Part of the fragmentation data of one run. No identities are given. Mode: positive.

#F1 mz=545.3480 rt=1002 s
Peak: 104.1068 / 0.41; Peak: 105.1100 / 0.07; Peak: 184.0733 / 1.00; Peak: 185.0769 / 0.18; Peak: 527.3316 / 0.07; Peak: 545.3410 / 0.13

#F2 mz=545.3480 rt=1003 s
Peak: 167.9213 / 0.05; Peak: 183.9986 / 0.29; Peak: 185.0797 / 0.07; Peak: 485.2284 / 0.68; Peak: 526.4338 / 0.09; Peak: 527.3806 / 1.00; Peak: 528.3894 / 0.05

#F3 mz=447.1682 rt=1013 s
Peak: 141.0403 / 0.10; Peak: 215.1248 / 0.10; Peak: 223.0215 / 0.10; Peak: 241.1585 / 0.07; Peak: 258.9807 / 0.16; Peak: 271.2054 / 0.17; Peak: 279.0913 / 0.26; Peak: 335.1631 / 0.90; Peak: 391.1149 / 1.00; Peak: 429.3183 / 0.09

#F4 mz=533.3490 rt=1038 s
Peak: 194.9901 / 0.53; Peak: 383.2020 / 0.10; Peak: 441.2466 / 0.30; Peak: 473.2764 / 0.13; Peak: 474.1277 / 0.09; Peak: 477.1982 / 0.39; Peak: 488.4001 / 0.38; Peak: 515.3446 / 1.00; Peak: 516.3275 / 0.30; Peak: 524.9515 / 0.34

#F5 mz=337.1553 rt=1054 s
Peak: 123.0852 / 0.09; Peak: 149.0941 / 0.09; Peak: 163.0490 / 0.09; Peak: 249.2079 / 0.13; Peak: 277.2033 / 0.24; Peak: 279.2600 / 0.13; Peak: 281.2339 / 0.13; Peak: 301.2885 / 0.11; Peak: 319.2617 / 1.00; Peak: 320.2540 / 0.12

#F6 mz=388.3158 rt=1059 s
Peak: 267.2820 / 0.09; Peak: 269.3295 / 0.59; Peak: 313.3769 / 0.07; Peak: 315.2887 / 0.08; Peak: 330.3703 / 0.06; Peak: 332.2239 / 0.18; Peak: 352.4283 / 0.10; Peak: 356.3618 / 0.08; Peak: 370.3612 / 0.55; Peak: 371.2627 / 1.00

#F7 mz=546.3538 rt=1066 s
Peak: 183.9712 / 1.00; Peak: 207.9464 / 0.05; Peak: 441.3380 / 0.04; Peak: 459.2535 / 0.06; Peak: 485.3170 / 0.06; Peak: 528.3507 / 0.86; Peak: 529.3978 / 0.35

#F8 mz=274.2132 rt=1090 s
Peak: 149.1688 / 0.11; Peak: 168.1681 / 0.11; Peak: 190.1937 / 0.14; Peak: 200.1533 / 0.11; Peak: 204.1999 / 0.16; Peak: 217.1148 / 0.12; Peak: 232.2404 / 0.14; Peak: 239.1740 / 0.15; Peak: 256.2701 / 0.57; Peak: 257.1430 / 1.00

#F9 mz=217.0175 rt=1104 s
Peak: 133.1046 / 0.62; Peak: 147.0710 / 0.71; Peak: 155.0720 / 0.54; Peak: 157.0699 / 1.00; Peak: 161.1098 / 0.63; Peak: 173.0520 / 0.75; Peak: 175.1519 / 0.39; Peak: 175.9887 / 0.35; Peak: 189.1466 / 0.38; Peak: 199.0968 / 0.96

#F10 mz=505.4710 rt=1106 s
Peak: 219.1379 / 0.05; Peak: 243.0437 / 0.04; Peak: 363.2897 / 0.10; Peak: 364.2928 / 1.00; Peak: 376.1770 / 0.06; Peak: 432.2382 / 0.07

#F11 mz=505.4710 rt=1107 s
Peak: 243.1385 / 0.05; Peak: 261.3231 / 0.05; Peak: 278.2095 / 0.32; Peak: 363.4279 / 0.08; Peak: 364.3469 / 1.00; Peak: 445.1970 / 0.05; Peak: 447.3047 / 0.06; Peak: 449.2820 / 0.07; Peak: 487.4401 / 0.33; Peak: 488.3839 / 0.32

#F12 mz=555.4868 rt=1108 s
Peak: 243.1420 / 0.26; Peak: 261.2369 / 0.23; Peak: 278.2101 / 1.00; Peak: 328.1792 / 0.47; Peak: 495.3846 / 0.20; Peak: 497.3546 / 0.27; Peak: 537.3648 / 0.39; Peak: 538.3810 / 0.40; Peak: 539.4791 / 0.39; Peak: 546.9111 / 0.20

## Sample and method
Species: Homo sapiens
Acquired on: LTQ Orbitrap Velos
Sample: treatment: mock infection; time: 24 hours; material: Calu-3 2B4 cells; method: lipidomics, positive mode
Dataset: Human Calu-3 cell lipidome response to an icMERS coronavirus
